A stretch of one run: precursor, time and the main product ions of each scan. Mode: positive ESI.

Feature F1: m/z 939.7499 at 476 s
ProductMz,intensity
481.3653,100
482.3657,27
483.3736,10
488.2835,8
939.7477,7
481.3020,6
437.2158,5
483.3243,4
353.2662,4
482.2915,4
363.1770,4
482.2503,3
438.2227,3
481.8638,3
477.3285,3
480.2939,3
499.3752,3
323.2677,3
163.0737,3
470.1637,3
226.9508,3
555.4554,3

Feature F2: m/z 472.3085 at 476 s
ProductMz,intensity
472.3024,100
412.2812,14
413.2849,4
469.2931,3
470.2967,2
414.2895,1
315.2320,1
353.2608,1
375.2460,1
343.2242,1
424.3055,1
389.2274,1
334.1644,1
412.3503,1
423.3590,1
233.0984,1
399.4197,1
342.1684,1
307.2433,1
339.2186,1
350.2618,1
404.8876,1

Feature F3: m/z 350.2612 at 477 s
ProductMz,intensity
350.2577,100
46.0255,46
232.1452,43
302.2334,42
159.0852,39
231.1366,39
235.0898,38
348.2512,38
185.1400,37
214.1240,37
286.8067,37
295.1933,37
327.7523,37
301.2544,35
261.8819,34
263.0975,34
333.2264,34
337.1105,34
235.1997,33
332.7688,33
187.1467,32
192.9853,32

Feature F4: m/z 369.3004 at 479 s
ProductMz,intensity
369.2972,100
337.2311,8
304.2625,6
366.2384,6
325.7700,6
367.3094,5
194.0762,5
294.1401,5
367.2322,5
320.2001,5
107.0836,4
167.1113,4
319.7418,4
135.1140,4
338.1711,4
150.1035,4
318.6573,4
337.7686,4
163.1142,4
359.8110,4
163.9873,4
367.4120,4

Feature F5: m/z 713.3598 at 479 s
ProductMz,intensity
713.3575,100
621.3075,69
622.3037,38
649.2976,23
695.3439,23
434.2183,17
435.2167,17
711.4362,15
550.2717,14
431.2648,12
562.2463,12
635.2808,12
111.0785,12
536.3994,12
304.2588,11
696.3530,11
566.7505,10
429.2764,10
681.5092,10
432.7679,10
697.3166,10
289.2759,9

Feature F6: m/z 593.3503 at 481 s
ProductMz,intensity
593.3445,100
397.2325,57
425.2326,56
219.0996,52
220.1004,21
227.0678,21
241.0752,18
395.1806,17
575.3220,15
396.1832,14
481.3593,14
396.2191,13
237.1094,13
474.2161,12
575.2734,12
181.0469,12
245.0842,12
257.1212,11
397.2921,11
551.2981,11
239.1138,11
403.7554,11

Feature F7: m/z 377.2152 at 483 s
ProductMz,intensity
377.2109,100
317.2072,28
299.1484,6
338.2189,6
191.0660,6
156.0873,6
171.1176,6
221.1323,6
343.1819,6
212.0586,5
318.2029,5
369.1735,5
158.9724,5
348.6937,5
161.1024,5
181.1058,5
199.1160,5
247.1574,5
190.0275,5
220.0179,5
275.8846,5
317.0750,5

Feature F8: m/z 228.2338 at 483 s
ProductMz,intensity
228.2314,100
146.9336,10
210.2211,10
96.0871,8
181.0442,7
163.9402,7
184.9669,6
100.9262,6
186.9563,6
135.0863,6
144.0890,5
226.1682,5
90.9810,5

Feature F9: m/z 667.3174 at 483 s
ProductMz,intensity
667.3095,100
575.2645,62
649.2966,56
576.2668,31
345.2435,29
501.2199,15
603.2493,15
504.2480,14
503.2020,13
565.2756,13
578.2882,12
137.1017,12
221.1471,12
346.2452,12
487.2589,12
519.2151,12
545.2642,12
537.3668,12
661.3002,11
650.3029,11
249.1293,11
298.1922,11

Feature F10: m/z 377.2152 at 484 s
ProductMz,intensity
377.2115,100
317.2059,23
318.2177,5
375.2585,4
357.2899,3
181.1566,3
342.1796,2
214.1357,2
297.1503,2
315.0721,2
244.1191,2
262.2590,2
287.1305,2
344.2185,2
215.1972,2
315.1816,2
161.1023,2
260.1842,2
284.1168,2
356.1799,2
331.6770,2
138.0914,2

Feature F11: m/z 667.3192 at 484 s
ProductMz,intensity
667.3107,100
575.2656,53
603.2610,23
649.3031,21
345.2402,19
492.2003,16
576.2572,16
665.4240,16
565.2715,15
461.2345,14
503.2354,14
502.1896,13
605.2477,13
591.2593,12
604.2628,11
596.2885,11
650.3148,11
548.2810,11
568.2726,11
439.3302,10
224.1106,9
297.0898,9

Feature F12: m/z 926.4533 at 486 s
ProductMz,intensity
926.4441,100
922.0103,64
923.0155,30
876.3994,23
895.4240,16
908.4265,15
678.0118,13
508.2104,13
553.2200,13
239.0321,12
862.4521,12
503.2090,11
613.3121,11
663.3351,11
756.2832,11
830.4166,10
924.0173,10
523.1976,10
789.9894,10
360.1508,9
677.9600,9
877.4187,9

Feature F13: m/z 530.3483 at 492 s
ProductMz,intensity
530.3440,100
438.2954,34
470.3215,28
471.3315,15
528.3722,12
485.2176,11
303.1301,10
249.1610,10
176.0419,10
194.0263,9
291.2356,9
464.2782,9
135.0816,9
356.2235,9
527.2794,9
231.1395,9
179.1411,9
223.1434,9
375.2936,8
173.0759,8
369.1922,8
410.1184,8

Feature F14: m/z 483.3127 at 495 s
ProductMz,intensity
483.3083,100
481.2650,21
480.3653,9
413.2503,8
355.2165,8
439.3137,8
446.3834,7
247.1730,7
480.7480,6
207.2175,6
358.2409,6
211.1206,6
177.1158,6
413.0623,6
423.2488,5
439.3680,5
481.3274,5
109.0637,5
199.1300,5
191.1705,5
269.1528,5
276.1591,5

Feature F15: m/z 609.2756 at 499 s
ProductMz,intensity
531.2327,100
550.2562,99
591.2495,91
559.2263,80
521.2575,72
560.2324,61
477.2219,55
569.3808,54
565.2781,51
516.2634,50
407.2182,49
607.2468,48
606.4357,46
607.3509,46
299.1963,46
547.2247,45
447.1829,42
572.8846,41
356.2752,39
503.2455,37
278.1572,37
288.2008,37

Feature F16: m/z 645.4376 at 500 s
ProductMz,intensity
645.4330,100
513.3526,33
350.1794,29
259.1304,17
643.4454,16
563.3746,15
518.3696,15
603.3963,15
299.1917,15
514.3514,13
263.1429,13
193.0673,12
261.1281,12
537.3730,12
643.4067,11
351.1917,11
309.1457,10
440.3324,10
95.0831,10
275.2207,10
119.0838,9
271.1221,9

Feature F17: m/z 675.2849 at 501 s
ProductMz,intensity
675.2780,100
615.2600,20
673.4432,16
598.2491,14
658.2686,11
657.2677,10
597.2398,7
614.2651,7
671.4294,7
140.0677,7
629.2756,7
220.1448,6
625.2507,5
643.2543,5
536.2222,5
672.4420,5
360.2076,5
315.1499,5
576.2717,5
305.1609,5
672.3928,5
233.0955,5

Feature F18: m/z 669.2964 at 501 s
ProductMz,intensity
669.2910,100
667.3099,46
564.2654,29
575.2590,22
492.2062,20
591.2583,19
565.2717,19
667.4195,17
633.2800,17
371.1877,16
433.2319,15
649.2997,15
651.2775,14
593.2853,13
520.2775,13
666.2911,13
372.1931,13
577.2643,13
589.2472,13
585.2418,12
650.3036,12
519.2390,12

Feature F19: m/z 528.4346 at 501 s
ProductMz,intensity
277.2134,100
311.1856,29
293.1831,16
403.2476,15
255.2268,15
117.9419,12
526.2951,12
381.0021,11
243.1046,11
246.1789,10
391.2210,10
299.2054,10
256.2307,10
237.1175,10
305.1365,10
213.0770,9
220.1684,9
152.0851,9
153.0512,9
278.2178,9
309.1162,9
250.1855,9

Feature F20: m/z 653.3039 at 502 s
ProductMz,intensity
653.2986,100
635.2867,18
575.2634,14
636.2883,10
576.2668,5
603.2599,3
637.2917,2
617.2720,2
604.2663,2
548.2805,2
585.2471,2
549.2798,2
577.2720,2
651.4258,1
339.2872,1
607.2839,1
547.4019,1
487.2132,1
517.2222,1
520.2770,1
502.2333,1
489.2272,1

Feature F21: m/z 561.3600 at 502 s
ProductMz,intensity
561.3530,100
559.3891,13
355.2542,10
160.0810,9
299.2174,9
525.3763,8
161.0974,7
125.0779,7
216.1327,6
149.0837,6
559.3416,6
539.3403,6
223.1109,6
147.0736,5
209.0524,5
217.0612,5
464.3777,5
221.1117,5
391.1308,5
161.1278,5
341.1426,5
203.9616,5

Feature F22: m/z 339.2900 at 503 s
ProductMz,intensity
339.2879,100
143.0824,10
293.1814,9
132.9988,7
317.1744,7
149.0327,7
297.2068,7
137.1320,7
337.1183,7
305.1924,6
158.0604,6
175.0955,6
210.0838,6
274.1092,6
323.2046,6
259.2864,6
281.0625,5
337.1838,5
289.1443,5
295.1968,5
299.2105,5
249.1609,5

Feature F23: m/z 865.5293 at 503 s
ProductMz,intensity
553.2584,100
669.4130,43
472.2543,39
471.2491,34
609.4787,26
670.4150,24
443.2719,22
324.1673,21
554.2596,19
145.0963,19
611.5043,19
863.4847,19
465.3260,18
862.5668,17
219.0990,16
863.5055,16
299.1899,15
667.3534,15
298.1237,14
671.4181,14
697.4080,14
319.1411,14

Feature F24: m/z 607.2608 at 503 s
ProductMz,intensity
607.2570,100
529.2239,12
475.2166,12
589.2453,12
548.2383,10
547.2369,9
563.2554,9
513.2327,8
502.2357,8
488.2148,7
501.2304,7
484.2230,6
476.2157,6
503.2383,6
305.1542,6
605.3907,6
605.4216,5
519.2397,5
487.2158,5
463.2632,5
489.2210,5
590.2494,4

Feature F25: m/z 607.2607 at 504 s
ProductMz,intensity
607.2559,100
529.2249,8
591.2532,6
475.2151,5
589.2383,5
487.2109,4
485.2306,4
563.2594,4
513.2289,4
530.2322,3
502.2399,3
263.1193,3
501.2309,3
605.4189,3
604.4069,2
547.2340,2
590.2472,2
474.2435,2
548.2444,2
515.2418,2
531.2383,2
411.2187,2

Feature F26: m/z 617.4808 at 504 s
ProductMz,intensity
617.4738,100
299.1980,8
586.8594,8
615.3973,7
151.0439,7
345.2498,6
313.1676,6
175.1244,6
336.1980,6
417.2108,6
409.2932,6
123.1180,6
356.2564,6
319.2370,5
547.2589,5
569.3031,5
121.0618,5
159.0779,5
247.1199,5
310.1530,5
126.0971,5
179.1373,5

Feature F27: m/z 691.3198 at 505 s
ProductMz,intensity
691.3107,100
689.2575,22
689.3766,14
124.8731,13
257.0700,12
354.1332,12
95.1218,12
491.2868,11
257.1147,11
281.1523,11
313.1745,10
187.1005,10
199.1581,10
571.5844,10
213.0857,10
415.2372,10
489.2641,10
357.1320,9
383.1577,9
512.2388,9
295.2336,9
307.1075,9

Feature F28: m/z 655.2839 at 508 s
ProductMz,intensity
655.2748,100
653.2964,59
339.2845,38
651.4160,15
575.2665,14
340.2858,9
652.2884,9
653.4202,9
361.2339,9
652.4120,9
423.2147,8
347.2531,8
519.2354,8
341.2844,8
131.0868,7
569.2799,7
328.1201,7
355.2201,7
430.9235,7
344.1152,7
578.2437,7
239.1753,6

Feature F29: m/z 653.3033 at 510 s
ProductMz,intensity
339.2865,100
340.2891,17
336.2784,10
653.2952,7
575.2642,4
336.7813,3
494.4334,2
341.2943,2
337.2823,2
489.2345,2
355.2473,1
565.2812,1
651.4194,1
635.2869,1
505.2402,1
576.2719,1
651.2309,1

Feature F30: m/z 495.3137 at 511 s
ProductMz,intensity
336.2768,100
336.7803,38
495.3067,35
187.1362,17
337.2764,14
131.0013,13
178.1311,12
226.9499,10
393.2640,9
355.2508,9
373.2629,9
196.1426,8
356.7936,7
305.3207,7
309.2385,7
353.2571,7
369.2386,7
455.3165,7
338.2663,7
378.3149,7
177.1210,6
307.8262,6

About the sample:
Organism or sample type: Cyanobacteria
Instrument: maXis
Study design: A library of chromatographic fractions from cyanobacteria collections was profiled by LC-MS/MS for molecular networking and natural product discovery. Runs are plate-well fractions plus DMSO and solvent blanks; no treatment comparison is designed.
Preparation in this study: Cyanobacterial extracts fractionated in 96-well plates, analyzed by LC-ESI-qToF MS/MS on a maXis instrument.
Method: LC-ESI-qToF MS/MS, maXis
Project: Cyanobacteria
